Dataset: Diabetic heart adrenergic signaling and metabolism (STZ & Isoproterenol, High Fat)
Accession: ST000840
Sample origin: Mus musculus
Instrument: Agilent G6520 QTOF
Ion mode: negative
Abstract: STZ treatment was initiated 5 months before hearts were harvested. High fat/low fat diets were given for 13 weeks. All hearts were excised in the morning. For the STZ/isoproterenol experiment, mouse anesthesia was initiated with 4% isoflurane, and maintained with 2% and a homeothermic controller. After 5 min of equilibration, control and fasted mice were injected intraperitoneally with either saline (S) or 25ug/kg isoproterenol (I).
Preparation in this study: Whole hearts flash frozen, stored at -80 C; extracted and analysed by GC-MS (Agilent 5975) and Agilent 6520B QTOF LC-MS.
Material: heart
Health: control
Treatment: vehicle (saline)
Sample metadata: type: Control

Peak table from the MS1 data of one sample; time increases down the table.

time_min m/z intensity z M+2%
31.09 271.085 8.5e2 - -
31.11 259.906 8.3e2 - -
31.16 116.954 9.6e2 - -
31.16 208.058 7.9e2 - -
31.17 630.520 1.0e3 - -
31.21 728.499 9.1e2 - -
31.22 715.482 3.8e3 1 -
31.22 256.224 8.6e2 - -
31.24 256.222 1.0e3 - -
31.26 809.546 1.0e3 - -
31.26 177.033 8.2e2 - -
31.27 796.519 3.1e3 - -
31.27 233.030 9.6e2 - -
31.27 247.036 8.6e2 - -
31.29 289.044 1.1e3 - -
31.31 819.559 2.9e3 - -
31.31 831.466 9.4e2 - -
31.32 758.537 2.3e3 - -
31.32 762.481 8.9e2 - -
31.32 309.206 8.7e2 - -
31.32 289.041 8.6e2 - -
31.34 825.569 1.8e3 - -
31.37 699.468 3.7e3 - -
31.39 806.482 1.1e3 - -
31.39 422.209 8.3e2 - -
31.40 695.435 9.6e2 - -
31.40 285.082 9.1e2 - -
31.42 700.472 2.0e3 - -
31.42 742.499 1.1e3 - -
31.45 275.091 9.5e2 - -
31.49 592.541 1.4e3 - -
31.50 732.493 1.3e3 - -
31.50 682.561 8.3e2 - -
31.52 759.538 1.3e3 - -
31.52 116.955 9.9e2 - -
31.54 744.523 1.2e3 - -
31.54 798.503 1.0e3 - -
31.55 233.030 1.1e3 - -
31.55 247.033 8.1e2 - -
31.57 465.106 1.4e3 - -
31.57 380.956 9.7e2 - -
31.59 134.887 1.1e3 - -
31.59 991.915 9.5e2 - -
31.60 797.517 1.3e3 - -
31.60 275.094 9.3e2 - -
31.60 865.532 8.6e2 - -
31.60 177.028 8.2e2 - -
31.62 136.925 8.2e2 - -
31.64 280.889 8.1e2 - -
31.65 407.137 1.0e3 - -
31.67 802.514 1.2e3 1 -
31.69 331.250 1.4e3 - -
31.69 745.471 1.3e3 - -
31.69 289.045 8.8e2 - -
31.70 285.083 1.2e3 - -
31.70 779.504 9.5e2 - -
31.74 838.520 1.3e3 - -
31.75 856.492 8.2e2 - -
31.77 759.523 1.0e3 - -
31.79 866.540 1.4e3 - -
31.79 745.461 1.4e3 - -
31.79 732.484 9.1e2 - -
31.82 781.469 1.1e3 - -
31.84 809.552 1.5e3 - -
31.87 712.428 8.3e2 - -
31.87 958.193 8.2e2 - -
31.90 724.491 2.4e3 - -
31.95 808.547 2.6e3 - -
31.95 840.539 2.2e3 1 -
31.95 770.522 1.1e3 - -
31.95 275.092 8.7e2 - -
31.95 232.987 8.4e2 - -
31.95 807.479 7.9e2 - -
31.97 1025.322 1.2e3 - -
31.99 247.033 9.9e2 - -
32.00 896.568 4.1e3 - -
32.05 897.570 2.5e3 1 -
32.05 1023.321 1.4e3 - -
32.05 755.462 1.2e3 1 -
32.05 753.477 1.1e3 - -
32.05 867.536 8.2e2 - -
32.07 285.084 1.2e3 - -
32.10 600.214 9.0e2 - -
32.12 1026.324 8.0e2 1 -
32.13 872.556 3.9e3 - -
32.13 849.533 1.5e3 - -
32.13 770.533 1.4e3 - -
32.13 1024.325 1.1e3 - -
32.13 762.495 1.0e3 - -
32.13 842.533 8.4e2 - -
32.15 227.187 7.9e2 - -
32.17 248.959 1.2e3 - -
32.18 758.504 1.3e3 - -
32.18 116.954 1.1e3 - -
32.22 752.497 1.8e3 1 60
32.22 873.556 1.5e3 - -
32.23 751.503 1.6e3 - -
32.23 247.030 1.0e3 - -
32.25 782.472 8.7e2 - -
32.25 656.538 8.6e2 1 -
32.27 767.507 8.5e2 - -
32.33 777.519 1.5e3 - -
32.33 758.491 1.2e3 - -
32.33 878.557 8.9e2 - -
32.33 233.032 8.7e2 - -
32.35 778.523 1.5e3 - -
32.38 890.538 1.8e3 - -
32.40 880.544 8.4e2 1 -
32.42 138.931 9.1e2 - -
32.43 684.568 1.0e3 1 -
32.43 325.014 7.9e2 - -
32.45 754.510 1.5e3 - -
32.47 842.527 9.3e2 - -
32.47 755.483 8.4e2 - -
32.48 779.517 8.2e2 - -
32.48 771.532 8.1e2 - -
32.50 848.543 4.2e3 - -
32.50 817.546 1.5e3 - -
32.53 784.550 3.2e3 - -
32.53 721.448 1.5e3 - -
32.53 232.987 9.3e2 - -
32.55 762.495 1.2e3 - -
32.58 770.537 1.5e3 - -
32.58 248.959 1.4e3 - -
32.60 785.553 1.8e3 - -
32.60 849.528 1.4e3 - -
32.60 612.486 1.2e3 - -
32.60 753.484 1.0e3 - -
32.60 912.533 9.9e2 - -
32.66 818.528 1.6e3 - -
32.66 753.494 9.8e2 - -
32.66 880.556 8.5e2 - -
32.70 878.548 8.7e2 - -
32.71 727.493 1.2e3 - -
32.73 755.495 8.3e2 - -
32.75 655.533 8.8e2 - -
32.80 247.033 9.6e2 - -
32.80 842.521 9.4e2 1 -
32.80 684.563 9.1e2 - -
32.80 746.485 8.1e2 - -
32.81 247.031 1.2e3 - -
32.81 819.535 8.2e2 - -
32.85 519.087 1.3e3 1 -
32.85 909.554 9.5e2 - -
32.86 257.909 1.1e3 - -
32.86 465.111 7.9e2 - -
32.90 806.555 1.1e3 - -
32.90 232.987 8.3e2 - -
32.91 443.110 1.8e3 - -
32.91 804.542 1.2e3 - -
32.93 848.524 3.0e3 - -
32.93 465.107 1.1e3 - -
32.93 819.547 9.7e2 - -
32.93 391.268 8.3e2 - -
32.95 867.522 8.4e2 - -
32.95 336.883 7.9e2 - -
32.96 866.530 1.6e3 - -
32.96 842.509 9.6e2 - -
32.96 275.092 8.1e2 - -
33.00 630.516 1.8e3 1 -
33.01 818.519 1.6e3 - -
33.01 289.043 1.2e3 - -
33.05 900.533 3.2e3 - -
33.05 890.533 1.1e3 - -
33.06 280.221 9.3e2 - -
33.06 681.543 8.3e2 - -
33.08 909.564 1.4e3 1 -
33.08 669.549 1.0e3 - -
33.10 817.542 1.3e3 - -
33.10 612.486 1.3e3 - -
33.10 232.910 1.1e3 - -
33.11 629.520 1.8e3 - -
33.13 780.535 1.1e3 - -
33.13 232.988 8.2e2 - -
33.13 785.552 8.1e2 - -
33.15 837.513 2.9e3 - -
33.15 751.502 1.0e3 - -
33.16 908.567 1.9e3 - -
33.20 882.545 1.3e3 1 -
33.20 806.547 1.2e3 - -
33.20 819.540 1.0e3 - -
33.21 906.585 1.3e3 - -
33.23 864.536 1.4e3 1 -
33.23 840.508 1.2e3 1 -
33.26 817.534 1.4e3 - -
33.26 913.539 8.2e2 - -
33.30 818.527 1.5e3 - -
33.30 327.214 9.0e2 - -
33.30 752.498 8.3e2 - -
33.31 840.502 1.3e3 - -
33.33 637.177 1.3e3 - -
33.34 656.536 1.7e3 - -
33.34 285.082 1.1e3 - -
33.36 991.915 9.5e2 - -
33.38 866.526 2.2e3 1 -
33.38 801.531 9.4e2 - -
33.39 901.535 1.2e3 - -
33.39 422.209 9.5e2 - -
33.39 275.092 8.6e2 - -
33.39 120.029 7.9e2 - -
